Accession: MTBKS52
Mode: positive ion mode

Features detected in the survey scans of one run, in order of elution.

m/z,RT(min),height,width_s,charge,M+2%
596.616,17.26,5.9e1,7,-,-
610.624,17.26,5.6e1,12,-,-
633.615,17.26,4.7e1,4,-,-
678.676,17.26,4.0e1,4,-,-
525.524,17.26,2.5e1,7,-,-
215.140,17.26,1.6e1,7,-,-
662.656,17.27,6.1e1,16,-,-
443.339,17.27,4.7e1,11,-,-
607.586,17.27,4.1e1,6,-,-
399.317,17.27,3.4e1,9,-,-
631.600,17.27,3.4e1,4,-,-
520.490,17.27,2.4e1,5,-,-
495.447,17.27,1.2e1,5,-,-
550.528,17.28,4.6e1,7,-,-
273.177,17.28,3.5e1,8,-,-
526.545,17.28,3.2e1,5,-,-
600.539,17.28,3.1e1,6,-,-
103.959,17.28,2.3e1,8,-,-
226.956,17.28,2.3e1,3,-,-
146.987,17.28,3.7e1,23,-,-
617.583,17.28,3.5e1,7,-,-
714.679,17.28,2.9e1,13,-,-
129.991,17.28,1.6e1,6,-,-
326.890,17.28,1.0e1,4,-,-
646.625,17.29,6.2e1,7,-,-
635.625,17.29,4.8e1,7,-,-
589.548,17.29,4.1e1,12,-,-
562.540,17.29,3.9e1,5,-,-
708.698,17.29,3.2e1,4,-,-
510.500,17.29,3.0e1,12,-,-
355.286,17.29,2.4e1,5,-,-
496.485,17.29,2.1e1,5,-,-
713.671,17.29,2.0e1,5,-,-
493.443,17.29,1.3e1,4,-,-
756.732,17.29,1.2e1,4,-,-
766.723,17.29,1.1e1,4,-,-
632.607,17.30,6.1e1,18,-,-
596.607,17.30,5.4e1,4,-,-
554.565,17.30,5.0e1,4,-,-
536.520,17.30,4.5e1,19,-,-
575.408,17.30,2.5e1,3,-,-
691.679,17.30,2.4e1,6,-,-
485.483,17.30,1.6e1,5,-,-
620.617,17.31,5.8e1,3,-,-
638.666,17.31,5.1e1,5,-,-
676.665,17.31,4.6e1,5,-,-
607.602,17.31,4.5e1,13,-,-
548.527,17.31,3.5e1,8,-,-
526.432,17.31,2.6e1,5,-,-
602.572,17.32,4.8e1,8,-,-
551.544,17.32,3.6e1,3,-,-
158.968,17.32,3.2e1,7,-,-
549.513,17.32,2.7e1,7,-,-
742.704,17.32,1.9e1,10,-,-
393.298,17.32,1.3e1,4,-,-
614.568,17.33,4.3e1,5,-,-
581.577,17.33,3.9e1,7,-,-
496.498,17.33,2.8e1,5,-,-
644.613,17.34,4.2e1,4,-,-
706.698,17.34,3.4e1,5,-,-
524.509,17.34,3.2e1,3,-,-
730.711,17.34,2.0e1,5,-,-
582.595,17.34,5.4e1,9,-,-
642.609,17.34,3.7e1,7,-,-
587.517,17.34,3.2e1,3,-,-
656.616,17.34,2.9e1,7,-,-
500.536,17.34,1.1e1,10,-,-
632.618,17.35,5.8e1,7,-,-
605.588,17.35,5.4e1,12,-,-
552.553,17.35,5.0e1,6,-,-
660.635,17.35,4.9e1,4,-,-
588.557,17.35,4.6e1,6,-,-
146.984,17.35,3.4e1,10,-,-
655.607,17.35,3.3e1,7,-,-
556.562,17.35,2.8e1,3,-,-
601.548,17.35,2.8e1,6,-,-
631.600,17.36,4.2e1,6,-,-
651.647,17.36,4.1e1,8,-,-
704.696,17.36,4.0e1,3,-,-
574.536,17.36,3.8e1,7,-,-
182.195,17.36,3.6e1,9,-,-
643.583,17.36,2.9e1,5,-,-
521.497,17.36,2.0e1,6,-,-
653.590,17.36,1.8e1,8,-,-
630.601,17.37,5.3e1,6,-,-
676.665,17.37,4.9e1,6,-,-
581.589,17.37,4.4e1,14,-,-
617.574,17.37,4.3e1,3,-,-
684.648,17.37,3.6e1,6,-,-
534.505,17.37,3.2e1,8,-,-
724.686,17.37,2.9e1,8,-,-
625.651,17.37,2.3e1,4,-,-
558.497,17.37,2.3e1,3,-,-
498.500,17.37,2.3e1,5,-,-
584.503,17.37,2.0e1,4,-,-
519.474,17.37,1.9e1,2,-,-
592.586,17.38,5.9e1,8,-,-
576.547,17.38,4.7e1,2,-,-
273.176,17.38,4.1e1,10,-,-
482.434,17.38,3.6e1,4,-,-
645.594,17.38,3.5e1,5,-,-
265.971,17.38,2.7e1,17,-,-
476.416,17.38,9.9e0,6,-,-
635.626,17.39,4.9e1,4,-,-
616.579,17.39,4.6e1,5,-,-
678.681,17.39,4.5e1,8,-,-
644.623,17.39,4.5e1,5,-,-
588.542,17.39,3.8e1,4,-,-
508.490,17.39,2.5e1,6,-,-
544.477,17.39,2.0e1,3,-,-
652.676,17.39,4.7e1,4,-,-
547.497,17.39,2.7e1,6,-,-
555.574,17.39,2.0e1,4,-,-
124.090,17.39,1.1e1,4,-,-
509.481,17.40,1.8e1,7,-,-
527.549,17.40,1.7e1,6,-,-
518.478,17.40,1.2e1,6,-,-
550.537,17.41,4.8e1,12,-,-
158.972,17.41,2.6e1,4,-,-
681.608,17.41,1.9e1,5,-,-
709.658,17.41,1.9e1,6,-,-
778.761,17.41,1.2e1,5,-,-
721.634,17.41,1.0e1,5,-,-
326.885,17.41,9.1e0,5,-,-
540.539,17.42,5.1e1,6,-,-
633.617,17.42,4.5e1,12,-,-
609.622,17.42,4.5e1,4,-,-
524.524,17.42,3.9e1,8,-,-
520.486,17.42,2.7e1,7,-,-
599.528,17.42,1.5e1,3,-,-
662.662,17.43,5.2e1,7,-,-
582.600,17.43,5.2e1,4,-,-
649.630,17.43,3.6e1,6,-,-
560.517,17.43,2.9e1,13,-,-
639.654,17.43,2.1e1,4,-,-
630.594,17.44,5.1e1,4,-,-
672.651,17.44,4.2e1,7,-,-
551.538,17.44,3.7e1,9,-,-
617.593,17.44,3.6e1,3,-,-
706.692,17.44,3.3e1,3,-,-
539.536,17.44,3.1e1,10,-,-
589.541,17.44,3.1e1,4,-,-
655.620,17.44,2.6e1,5,-,-
514.546,17.44,1.6e1,4,-,-
628.577,17.45,3.6e1,3,-,-
588.554,17.45,3.5e1,7,-,-
716.695,17.45,3.2e1,14,-,-
689.682,17.45,2.8e1,6,-,-
670.616,17.45,2.5e1,3,-,-
561.516,17.45,2.5e1,8,-,-
215.129,17.45,1.9e1,12,-,-
493.459,17.45,1.3e1,3,-,-
609.608,17.45,4.2e1,7,-,-
702.685,17.45,3.4e1,5,-,-
625.649,17.45,2.4e1,4,-,-
158.968,17.45,2.3e1,4,-,-
746.731,17.45,1.8e1,4,-,-
557.477,17.45,1.7e1,4,-,-
769.717,17.45,1.2e1,4,-,-
660.644,17.46,5.2e1,3,1,-
617.582,17.46,4.1e1,3,-,-
644.601,17.46,4.1e1,5,-,-
642.584,17.46,3.2e1,4,-,-
740.683,17.46,2.0e1,5,-,-
528.560,17.46,1.8e1,5,-,-
621.610,17.47,5.0e1,9,-,-
674.647,17.47,4.8e1,11,-,-
567.568,17.47,4.2e1,7,-,-
526.537,17.47,3.5e1,3,-,-
666.681,17.48,4.2e1,6,-,-
649.645,17.48,3.8e1,3,-,-
637.643,17.48,3.6e1,5,-,-
704.682,17.48,3.4e1,6,-,-
736.709,17.48,3.1e1,5,-,-
544.493,17.48,2.8e1,4,-,-
498.508,17.48,2.6e1,10,-,-
406.330,17.48,1.4e1,8,-,-
618.604,17.49,5.9e1,5,-,-
635.634,17.49,4.3e1,5,-,-
690.680,17.49,4.3e1,7,-,-
587.539,17.49,2.7e1,3,-,-
170.103,17.49,1.4e1,5,-,-
766.728,17.49,1.1e1,4,-,-
602.555,17.50,4.7e1,5,-,-
524.513,17.50,3.7e1,9,-,-
732.706,17.50,3.0e1,4,-,-
339.359,17.50,2.8e1,6,-,-
537.522,17.50,2.5e1,8,-,-
129.996,17.50,1.8e1,5,-,-
461.390,17.50,1.1e1,4,-,-
686.650,17.51,4.5e1,7,-,-
562.542,17.51,4.3e1,15,-,-
553.561,17.51,4.1e1,5,-,-
670.629,17.51,2.7e1,5,-,-
507.467,17.51,1.5e1,8,-,-
538.536,17.52,4.4e1,12,-,-
591.563,17.52,4.0e1,5,-,-
659.625,17.52,3.6e1,5,-,-
595.591,17.52,3.4e1,3,-,-
549.532,17.52,2.9e1,7,-,-
